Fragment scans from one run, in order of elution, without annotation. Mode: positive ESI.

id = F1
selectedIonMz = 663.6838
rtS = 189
       m/e  Rel. Int.
---------------------
  110.0700         23
  129.1013         28
  146.0639         13
  152.0538         14
  187.1396         21
  200.1042         13
  280.1077         12
  497.2394         14
  622.0276        100
  622.0897         17

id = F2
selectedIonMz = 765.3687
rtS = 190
       m/e  Rel. Int.
---------------------
  110.0708         57
  175.1183         29
  181.1073         25
  209.1014         32
  266.1223         29
  337.1959         56
  365.1918         45
  408.2323         26
  651.8043         27
  765.3679        100

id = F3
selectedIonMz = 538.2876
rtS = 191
       m/e  Rel. Int.
---------------------
  110.0700         23
  120.0798         19
  129.1024         44
  136.0735         21
  141.1033         17
  173.1271        100
  175.1214         17
  201.1216         20
  235.1057         28
  485.2731         19

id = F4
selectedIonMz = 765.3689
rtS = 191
       m/e  Rel. Int.
---------------------
  110.0707        100
  175.1177         40
  181.1050         29
  209.1047         34
  238.1257         30
  337.1964         85
  365.1927         58
  436.2246         69
  651.8004         34
  765.3695         96

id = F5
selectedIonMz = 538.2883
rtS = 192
       m/e  Rel. Int.
---------------------
  102.0531         14
  129.1016         24
  173.1279        100
  180.0784         12
  199.1030         19
  201.1207         23
  227.0979         12
  235.1139         12
  268.1307         12
  337.1477         15

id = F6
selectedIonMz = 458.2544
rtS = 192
       m/e  Rel. Int.
---------------------
  120.0800         58
  130.1023         29
  136.0728         39
  141.1019         54
  169.0961        100
  169.1329         54
  172.1072         32
  197.1274         41
  269.1640         29
  302.1454         33

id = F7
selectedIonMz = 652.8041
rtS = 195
       m/e  Rel. Int.
---------------------
  129.1017        100
  130.0877         16
  213.0853         31
  226.1173         35
  244.1266         26
  258.1438         29
  344.1256         15
  415.1600         16
  544.2039         24
  652.8033         35

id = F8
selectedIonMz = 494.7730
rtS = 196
       m/e  Rel. Int.
---------------------
  110.0724         12
  115.0845         11
  129.1018         19
  159.0843         11
  173.1274        100
  174.1298         11
  201.1216         24
  216.0979         11
  253.1623         11
  485.2794         11

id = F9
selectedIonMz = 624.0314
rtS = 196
       m/e  Rel. Int.
---------------------
  393.9695          2
  455.9857          3
  475.9918          3
  477.9894          4
  540.0046         11
  558.0149          4
  622.0290        100
  624.0312          3

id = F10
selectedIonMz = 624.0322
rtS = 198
       m/e  Rel. Int.
---------------------
  393.9694          3
  413.9751          3
  455.9848          2
  475.9910          3
  477.9867          5
  540.0050         12
  558.0154          4
  622.0291        100
  624.0311          2

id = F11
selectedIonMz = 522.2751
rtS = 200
       m/e  Rel. Int.
---------------------
  129.1017         66
  130.0851         29
  136.0751        100
  137.0770         40
  141.0989         29
  147.1100         31
  240.1305         38
  244.1669         35
  258.1404         44
  438.2299         29

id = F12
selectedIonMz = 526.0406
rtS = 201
       m/e  Rel. Int.
---------------------
  129.1014         55
  130.0884         34
  136.0768         21
  189.0871         22
  197.1641         36
  217.0816         33
  226.1526         25
  244.1643        100
  245.1665         21
  272.0880         21

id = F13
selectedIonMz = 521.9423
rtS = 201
       m/e  Rel. Int.
---------------------
  110.0710         69
  120.0785         74
  129.1018        100
  130.1039         40
  136.0757         43
  167.1166         39
  169.1324         50
  244.1624         60
  258.1440         42
  396.2558         59

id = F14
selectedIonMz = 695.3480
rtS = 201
       m/e  Rel. Int.
---------------------
  110.0707        100
  129.1014         82
  141.0999         37
  156.0739         21
  157.0978         28
  199.1835         39
  227.0978         21
  235.1167         24
  259.0894         24
  628.2490         24

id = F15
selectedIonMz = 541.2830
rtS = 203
       m/e  Rel. Int.
---------------------
  110.0693         34
  129.1013         93
  143.1174         67
  156.0769        100
  171.0741         32
  171.1131         55
  227.1126         68
  286.1365         47
  287.1329         60
  326.1721         30

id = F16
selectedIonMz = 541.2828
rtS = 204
       m/e  Rel. Int.
---------------------
  110.0715         47
  129.1005         68
  143.1181         73
  156.0765        100
  171.1138         62
  216.0975         45
  227.1131         79
  258.1117         38
  286.1390         69
  287.1341         43

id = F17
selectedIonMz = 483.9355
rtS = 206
       m/e  Rel. Int.
---------------------
  110.0712         87
  129.1014         42
  156.0756         68
  171.1485        100
  199.1433         37
  209.1021         37
  228.1332         50
  266.1597         43
  481.2616         90
  482.2623         31

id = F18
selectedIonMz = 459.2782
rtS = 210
       m/e  Rel. Int.
---------------------
  116.0890         16
  129.1006         23
  133.0853        100
  136.0732         15
  147.1097         14
  173.1260         17
  177.1114         14
  203.1083         16
  231.0876         13
  425.2460         15

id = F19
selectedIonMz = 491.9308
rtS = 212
       m/e  Rel. Int.
---------------------
  129.1013         43
  187.1060         19
  217.0802         19
  244.1658        100
  283.1389         27
  290.0965         29
  301.1475         21
  357.2515         27
  396.2198         21
  414.2309         21

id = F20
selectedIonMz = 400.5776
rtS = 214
       m/e  Rel. Int.
---------------------
  120.0782         27
  128.1027         24
  129.1004         59
  143.1151         66
  157.0940         29
  171.1089         26
  173.1255        100
  201.1184         26
  242.1814         25
  262.1368         30

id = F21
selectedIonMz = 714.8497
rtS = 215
       m/e  Rel. Int.
---------------------
  129.1009         41
  136.0735        100
  173.1259         46
  187.1049         27
  201.1207         41
  212.0989         24
  240.1301         26
  285.0190         19
  304.1237         26
  364.1809         24

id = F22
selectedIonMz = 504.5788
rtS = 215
       m/e  Rel. Int.
---------------------
  102.0527         26
  104.0513         20
  129.1000        100
  136.0737         25
  171.0745         30
  219.0773         31
  230.1457         23
  245.0735         28
  250.1157         21
  424.2146         22

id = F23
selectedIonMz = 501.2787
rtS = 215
       m/e  Rel. Int.
---------------------
  102.0535         47
  129.1006        100
  136.0736         49
  147.1109         24
  171.0746         43
  199.0673         25
  219.0757         40
  230.1469         28
  237.1171         30
  245.0736         35

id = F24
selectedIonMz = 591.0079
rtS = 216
       m/e  Rel. Int.
---------------------
  110.0690         14
  129.1000         27
  167.0801          9
  207.1130          7
  240.1335          7
  244.1254          9
  306.9979        100
  308.0015          9
  308.9957         28
  309.9969          7

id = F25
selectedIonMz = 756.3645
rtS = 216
       m/e  Rel. Int.
---------------------
  102.0511         37
  129.1016        100
  187.0639         35
  217.0790         26
  243.0960         31
  245.0744         31
  310.1734         35
  358.1201         50
  665.3778         29
  756.3631         42

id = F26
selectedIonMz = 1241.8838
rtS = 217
       m/e  Rel. Int.
---------------------
  129.1024        100
  130.1038         11
  226.1181         63
  244.1285         33
  344.1248         16
  355.1607         11
  373.1752         12
  585.2497         10
  619.3053         13
 1241.8800         96

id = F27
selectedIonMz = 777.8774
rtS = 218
       m/e  Rel. Int.
---------------------
  110.0709         51
  129.1034        100
  130.1004         45
  141.1019         50
  155.0817         33
  221.0925         41
  230.1115         46
  240.1334         61
  244.1275         44
  256.1234         34

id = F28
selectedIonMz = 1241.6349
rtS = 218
       m/e  Rel. Int.
---------------------
  129.1019        100
  130.1053         10
  226.1179         34
  244.1292         56
  355.1573         17
  373.1684         13
  585.2474         10
  619.3018          8
  788.3300          8
 1241.6311         96

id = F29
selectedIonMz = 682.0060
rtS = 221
       m/e  Rel. Int.
---------------------
  110.0713         21
  115.0865         14
  129.1025         28
  132.0798         13
  136.0752         12
  159.0908        100
  175.1187         19
  186.1240         15
  187.0844         14
  488.2807         12

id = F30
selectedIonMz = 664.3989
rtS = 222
       m/e  Rel. Int.
---------------------
  129.1000         29
  140.0684         40
  173.1274         34
  194.0954         28
  202.1163         42
  212.1005         46
  230.1145         46
  327.2018         40
  383.1926         41
  622.0259        100

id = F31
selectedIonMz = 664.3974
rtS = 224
       m/e  Rel. Int.
---------------------
  115.0845         14
  129.1012         22
  155.0776         10
  173.1278         12
  203.0648         13
  205.0999         25
  233.0939         17
  558.0111         11
  622.0262        100
  623.0290         11

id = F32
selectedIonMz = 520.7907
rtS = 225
       m/e  Rel. Int.
---------------------
  127.0838         83
  129.1001         22
  155.0777        100
  169.1299         51
  197.1221         63
  217.0774         38
  284.1539         26
  298.1343         33
  330.1558         37
  413.1926         77

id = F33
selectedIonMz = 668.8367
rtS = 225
       m/e  Rel. Int.
---------------------
  129.0993         18
  157.0930         43
  158.0909         12
  159.0756         14
  171.1062         14
  201.1205         14
  205.0956         54
  233.0891         20
  622.0143        100
  623.0117         22

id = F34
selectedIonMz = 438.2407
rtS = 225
       m/e  Rel. Int.
---------------------
  110.0684        100
  129.0998         51
  171.1460         82
  186.0841         47
  200.1357         29
  209.0978         31
  228.1279         42
  257.1202         42
  266.1530         51
  310.1676         32

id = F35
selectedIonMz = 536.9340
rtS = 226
       m/e  Rel. Int.
---------------------
  103.0515         29
  110.0699         33
  129.0992        100
  141.0977         24
  157.0951         24
  201.0828         24
  226.1066         28
  244.1243         23
  274.0929         21
  284.1912         21

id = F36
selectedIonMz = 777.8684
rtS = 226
       m/e  Rel. Int.
---------------------
  133.0578         37
  143.1143         21
  187.0664         19
  227.0608         86
  244.0872         24
  245.0715         40
  288.1129         29
  316.1063        100
  317.1110         17
  387.1421         47

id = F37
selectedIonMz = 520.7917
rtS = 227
       m/e  Rel. Int.
---------------------
  127.0842        100
  129.0979         53
  147.1093         32
  155.0779         55
  169.1299         46
  197.1247         54
  217.0765         34
  248.1561         30
  330.1569         33
  413.1918         43

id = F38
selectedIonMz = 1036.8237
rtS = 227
       m/e  Rel. Int.
---------------------
  227.0595         23
  244.1206          8
  245.0709         21
  262.0967         13
  288.1111         20
  316.1064        100
  317.1094         18
  387.1418         79
  388.1407         27
  486.2079         10

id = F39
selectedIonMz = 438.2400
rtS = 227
       m/e  Rel. Int.
---------------------
  110.0670         70
  129.0988        100
  141.0629         41
  171.1420         49
  187.0665         49
  209.0993         45
  258.0989         48
  286.1308         74
  310.1692         49
  329.1720         41

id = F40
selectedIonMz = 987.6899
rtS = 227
       m/e  Rel. Int.
---------------------
  129.0993        100
  185.0894          8
  213.0823         27
  226.1127         42
  244.1227         52
  339.1577         11
  357.1690          9
  530.1782          8
  531.1771          8
  591.3135          7

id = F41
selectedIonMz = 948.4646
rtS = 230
       m/e  Rel. Int.
---------------------
  133.0600          7
  227.0654         35
  245.0758         31
  288.1181         24
  301.1495         19
  316.1135        100
  317.1161         15
  387.1500         74
  388.1519         13
  486.2172          9

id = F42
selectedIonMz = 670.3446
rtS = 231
       m/e  Rel. Int.
---------------------
  110.0701         28
  129.1019         41
  136.0742         47
  173.1284         37
  237.1227        100
  238.1274         41
  265.1186         52
  334.1398         26
  622.0260         51
  623.0296         34

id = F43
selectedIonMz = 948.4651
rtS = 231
       m/e  Rel. Int.
---------------------
  129.1036         10
  227.0651         36
  245.0757         39
  258.1069          9
  288.1183         27
  301.1490         20
  316.1129        100
  317.1137         14
  387.1506         62
  486.2188          9

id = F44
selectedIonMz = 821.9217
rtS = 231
       m/e  Rel. Int.
---------------------
  129.1018        100
  130.0477         47
  147.0766         50
  215.1359         39
  226.1171         35
  243.1083         34
  244.1272         36
  260.1606         37
  317.1831         35
  445.1647         26

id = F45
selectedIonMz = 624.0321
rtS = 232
       m/e  Rel. Int.
---------------------
  393.9699          3
  455.9854          2
  475.9916          3
  477.9875          4
  540.0048         11
  558.0152          4
  622.0294        100
  624.0322          2

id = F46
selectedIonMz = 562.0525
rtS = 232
       m/e  Rel. Int.
---------------------
  129.1028        100
  169.1339         89
  197.1258         94
  201.1232         48
  217.0800         47
  248.1618         68
  413.1961         69
  429.2351         47
  492.2879         90
  498.2864         49

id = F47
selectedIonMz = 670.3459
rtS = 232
       m/e  Rel. Int.
---------------------
  129.1013         63
  130.0638         32
  169.0942         30
  172.1040         41
  181.0649         30
  237.1245         76
  397.2135         31
  622.0260        100
  623.0308         33
  624.0332         30

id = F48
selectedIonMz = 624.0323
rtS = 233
       m/e  Rel. Int.
---------------------
  393.9698          3
  413.9755          2
  455.9861          2
  475.9920          3
  477.9882          5
  540.0044         13
  558.0150          5
  622.0288        100
  624.0323          3

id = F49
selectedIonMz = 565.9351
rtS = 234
       m/e  Rel. Int.
---------------------
  120.0799         16
  129.1020        100
  147.1135         16
  201.0858         23
  213.0858         26
  215.1373         21
  226.1164         31
  240.1337         25
  244.1298         30
  262.1391         15

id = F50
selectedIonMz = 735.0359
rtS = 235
       m/e  Rel. Int.
---------------------
  129.1015         75
  175.0695         90
  175.1192         60
  243.1078         71
  317.1081         67
  334.1340         88
  445.1637         62
  447.2313         97
  578.2704        100
  706.3281         82

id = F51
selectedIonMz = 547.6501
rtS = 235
       m/e  Rel. Int.
---------------------
  120.0797         49
  129.1026        100
  136.0732         36
  159.0926         39
  215.1385         45
  226.1176         50
  229.1175         37
  262.1319         36
  325.1897         46
  490.2502         38

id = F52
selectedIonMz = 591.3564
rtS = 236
       m/e  Rel. Int.
---------------------
  120.0803         27
  129.1014         67
  133.0854        100
  157.1295         20
  177.1106         47
  185.0888         23
  213.0837         24
  226.1156         28
  244.1274         29
  287.1703         20

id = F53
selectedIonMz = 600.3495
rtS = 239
       m/e  Rel. Int.
---------------------
  110.0699         55
  129.1019        100
  140.0683         60
  143.1170         35
  202.1191         40
  212.0989         38
  242.1856         45
  294.1412         35
  312.1531         40
  382.2093         34

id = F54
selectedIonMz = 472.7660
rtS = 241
       m/e  Rel. Int.
---------------------
  120.0799        100
  143.1158         39
  169.1312         45
  173.1279         43
  175.1212         42
  231.1105         34
  241.0777         33
  411.2331         32
  428.2601         79
  429.2618         36

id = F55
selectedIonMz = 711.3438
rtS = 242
       m/e  Rel. Int.
---------------------
  110.0701         47
  129.1021        100
  130.1039         32
  136.0747         43
  159.0793         44
  213.0899         45
  217.0825         44
  240.1352         35
  244.1276         39
  514.2659         34

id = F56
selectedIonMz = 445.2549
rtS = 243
       m/e  Rel. Int.
---------------------
  110.0707         50
  129.1022         78
  143.0802        100
  155.0814         26
  185.0920         32
  187.1065         48
  191.0854         41
  213.0841         51
  226.1539         29
  251.1460         32

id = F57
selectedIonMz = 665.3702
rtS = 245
       m/e  Rel. Int.
---------------------
  110.0690         11
  129.1022         13
  155.0803         15
  157.0951         12
  201.1234         14
  229.1186         17
  242.1843         12
  540.0063         17
  622.0272        100
  623.0319         14

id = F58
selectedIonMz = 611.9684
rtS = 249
       m/e  Rel. Int.
---------------------
  110.0708         36
  120.0806         20
  136.0748         25
  166.0603         15
  207.1237         10
  235.1177         35
  237.1224        100
  238.1259         13
  257.1375         11
  265.1166         29

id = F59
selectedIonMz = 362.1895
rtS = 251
       m/e  Rel. Int.
---------------------
  120.0784         53
  162.0663         29
  225.9482         30
  254.1274         30
  281.1172         37
  282.8479         32
  309.0038         32
  320.1335         29
  321.2085         30
  362.1850        100

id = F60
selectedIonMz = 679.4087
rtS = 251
       m/e  Rel. Int.
---------------------
  129.1022        100
  133.0880         58
  136.0755         32
  169.0968         32
  177.1106         41
  195.0764         37
  199.1052         32
  201.1217         34
  283.1711         38
  622.0275         35

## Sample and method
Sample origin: Homo sapiens
Mass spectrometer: maXis
Preparation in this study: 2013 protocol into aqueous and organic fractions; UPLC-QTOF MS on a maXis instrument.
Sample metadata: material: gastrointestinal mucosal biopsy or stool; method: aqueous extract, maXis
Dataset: Human dataset
Keywords: Human, Gastrointestinal tract
Accession: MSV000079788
